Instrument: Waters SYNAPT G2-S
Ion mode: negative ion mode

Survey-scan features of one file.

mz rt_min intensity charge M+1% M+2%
448.990 1.10 5.0e3 - - -
220.975 1.10 3.8e3 - - -
387.016 1.10 2.5e3 - - -
218.996 1.18 1.7e4 1 8 -
240.051 1.18 1.0e4 - - -
302.051 1.18 9.5e3 - - -
342.043 1.18 8.8e3 - - -
128.035 1.18 6.6e3 - - -
249.007 1.18 2.9e3 - - -
440.009 1.18 2.8e3 - - -
461.993 1.18 2.5e3 - - -
260.023 1.24 1.0e5 1 9 -
222.991 1.24 3.8e4 - - -
282.004 1.24 2.4e4 - - -
204.981 1.24 1.4e4 1 7 -
189.040 1.24 1.3e4 - - -
180.066 1.24 3.9e3 - - -
379.971 1.24 3.7e3 - - -
301.055 1.24 2.8e3 - - -
297.979 1.24 2.8e3 - - -
197.068 1.32 1.4e4 1 10 -
147.030 1.32 1.3e4 - - -
214.017 1.32 7.1e3 - - -
191.002 1.32 4.9e3 - - -
117.019 1.32 4.0e3 - - -
190.965 1.32 3.4e3 - - -
147.066 1.32 3.2e3 - - -
343.065 1.32 3.0e3 1 22 -
192.981 1.38 1.8e4 - - -
197.045 1.38 1.5e4 - - -
263.022 1.38 1.2e4 1 10 -
137.024 1.38 5.4e3 - - -
205.035 1.38 3.0e3 - - -
324.071 1.46 7.0e3 - - -
216.032 1.46 2.5e3 - - -
138.031 1.46 2.5e3 - - -
181.036 1.52 8.0e4 - - -
232.028 1.52 1.4e4 - - -
188.986 1.52 4.9e3 - - -
161.045 1.52 3.8e3 - - -
166.013 1.52 3.2e3 - - -
142.051 1.52 3.2e3 - - -
177.022 1.57 4.0e4 - - -
182.045 1.57 2.4e4 1 7 -
319.066 1.57 2.0e4 1 11 -
188.002 1.57 1.6e4 1 7 -
138.056 1.57 1.4e4 - - -
180.052 1.57 9.2e3 - - -
328.044 1.57 8.3e3 - - -
191.056 1.57 7.3e3 - - -
164.071 1.57 4.1e3 - - -
341.048 1.57 3.3e3 - - -
202.017 1.57 3.3e3 - - -
108.045 1.57 2.9e3 - - -
383.117 1.65 2.1e4 - - -
215.103 1.65 1.7e4 - - -
219.077 1.65 4.5e3 - - -
144.066 1.65 3.2e3 - - -
125.024 1.65 3.0e3 - - -
295.983 1.71 2.4e4 - - -
274.002 1.79 1.3e5 1 9 -
283.067 1.79 2.5e4 - - -
225.087 1.79 1.5e4 - - -
161.045 1.79 4.8e3 - - -
246.043 1.79 3.2e3 - - -
165.041 1.85 1.1e5 - - -
161.986 1.85 4.1e4 - - -
279.097 1.85 3.3e4 - - -
264.053 1.85 2.1e4 - - -
263.022 1.85 1.1e4 - - -
197.045 1.85 1.1e4 - - -
310.114 1.85 9.7e3 1 23 -
379.062 1.85 4.0e3 - - -
303.071 1.93 1.9e5 1 12 -
278.069 1.93 1.2e5 - - -
232.975 1.93 3.3e4 - - -
377.143 1.93 3.3e4 1 18 -
113.024 1.93 1.9e4 - - -
393.102 1.93 1.8e4 - - -
191.055 1.93 1.6e4 - - -
220.975 1.93 1.1e4 - - -
277.001 1.93 1.1e4 - - -
153.019 1.93 9.7e3 - - -
329.085 1.93 6.5e3 - - -
315.070 1.93 6.3e3 - - -
229.118 1.93 4.7e3 - - -
301.055 1.93 3.4e3 - - -
241.975 1.93 2.7e3 - - -
206.996 1.99 8.8e5 - - -
246.991 1.99 3.0e5 1 7 -
324.071 1.99 1.3e5 - - -
167.035 1.99 8.4e4 - - -
343.065 1.99 3.1e4 1 15 -
357.080 1.99 1.9e4 1 20 -
249.006 1.99 1.2e4 1 9 -
127.040 1.99 1.2e4 - - -
262.986 1.99 9.5e3 - - -
193.035 1.99 8.1e3 - - -
148.040 1.99 6.0e3 - - -
335.042 1.99 4.6e3 - - -
108.021 1.99 4.2e3 - - -
258.007 1.99 3.4e3 - - -
264.090 1.99 3.1e3 - - -
183.030 1.99 2.7e3 - - -
194.046 2.05 3.9e5 1 24 -
375.128 2.05 1.6e5 1 15 -
230.996 2.05 1.5e5 - - -
150.056 2.05 1.2e5 - - -
218.996 2.05 1.0e5 - - -
258.991 2.05 9.8e4 - - -
216.980 2.05 8.3e4 - - -
233.012 2.05 5.0e4 1 9 -
284.124 2.05 3.3e4 - - -
137.024 2.05 2.8e4 - - -
227.103 2.05 2.7e4 - - -
267.097 2.05 2.2e4 - - -
242.012 2.05 1.9e4 - - -
341.084 2.05 1.7e4 - - -
151.040 2.05 1.5e4 - - -
259.129 2.05 1.5e4 - - -
203.001 2.05 1.2e4 - - -
270.007 2.05 1.1e4 - - -
423.021 2.05 9.9e3 - - -
123.045 2.05 8.3e3 - - -
281.112 2.05 6.5e3 - - -
413.106 2.05 6.3e3 - - -
291.016 2.05 6.1e3 - - -
139.040 2.05 5.8e3 - - -
153.055 2.05 5.1e3 - - -
128.035 2.05 4.8e3 - - -
187.060 2.05 4.5e3 - - -
124.016 2.05 4.5e3 - - -
210.076 2.05 4.4e3 - - -
343.101 2.05 4.3e3 - - -
412.084 2.05 4.0e3 - - -
292.084 2.05 3.8e3 - - -
162.022 2.05 3.8e3 - - -
277.037 2.05 3.7e3 - - -
427.122 2.05 3.6e3 - - -
322.094 2.05 3.5e3 - - -
345.080 2.05 2.8e3 - - -
180.066 2.05 2.6e3 - - -
367.064 2.05 2.6e3 - - -
204.980 2.13 2.6e5 - - -
303.016 2.13 1.7e5 - - -
361.148 2.13 1.2e5 1 17 -
330.027 2.13 1.1e5 - - -
227.996 2.13 6.2e4 1 9 -
144.045 2.13 4.9e4 1 11 -
305.032 2.13 4.0e4 - - -
125.024 2.13 3.0e4 - - -
371.096 2.13 2.7e4 1 16 -
415.158 2.13 2.2e4 - - -
363.163 2.13 1.4e4 - - -
285.144 2.13 1.4e4 - - -
543.131 2.13 1.2e4 1 26 -
347.096 2.13 1.1e4 - - -
259.027 2.13 6.8e3 - - -
417.173 2.13 6.8e3 - - -
393.078 2.13 6.0e3 - - -
399.091 2.13 5.3e3 - - -
157.050 2.13 4.8e3 - - -
143.071 2.13 3.9e3 - - -
327.070 2.13 3.9e3 - - -
234.991 2.13 3.8e3 - - -
123.008 2.13 3.7e3 - - -
301.080 2.13 3.6e3 - - -
333.027 2.13 3.4e3 - - -
415.122 2.13 3.2e3 - - -
353.086 2.13 2.9e3 - - -
187.006 2.13 2.6e3 - - -
240.051 2.13 2.6e3 - - -
301.128 2.13 2.5e3 - - -
188.986 2.19 1.0e6 - - -
109.029 2.19 1.4e5 - - -
175.061 2.19 2.6e4 - - -
121.029 2.19 2.4e4 - - -
338.086 2.19 1.2e4 - - -
169.087 2.19 1.0e4 - - -
401.143 2.19 6.3e3 - - -
137.060 2.19 5.7e3 - - -
447.056 2.19 5.4e3 - - -
293.122 2.19 5.2e3 - - -
119.051 2.19 4.5e3 - - -
379.158 2.19 4.4e3 - - -
211.060 2.19 4.0e3 - - -
423.148 2.19 4.0e3 - - -
303.142 2.19 3.7e3 - - -
291.053 2.19 3.4e3 - - -
261.006 2.27 3.6e5 1 8 4
273.006 2.27 2.8e5 - - -
275.022 2.27 1.6e5 - - -
193.050 2.27 7.5e4 - - -
359.133 2.27 5.1e4 1 17 -
179.034 2.27 2.6e4 - - -
242.996 2.27 2.4e4 - - -
181.050 2.27 2.1e4 - - -
135.045 2.27 1.1e4 - - -
163.040 2.27 1.1e4 - - -
134.037 2.27 1.0e4 - - -
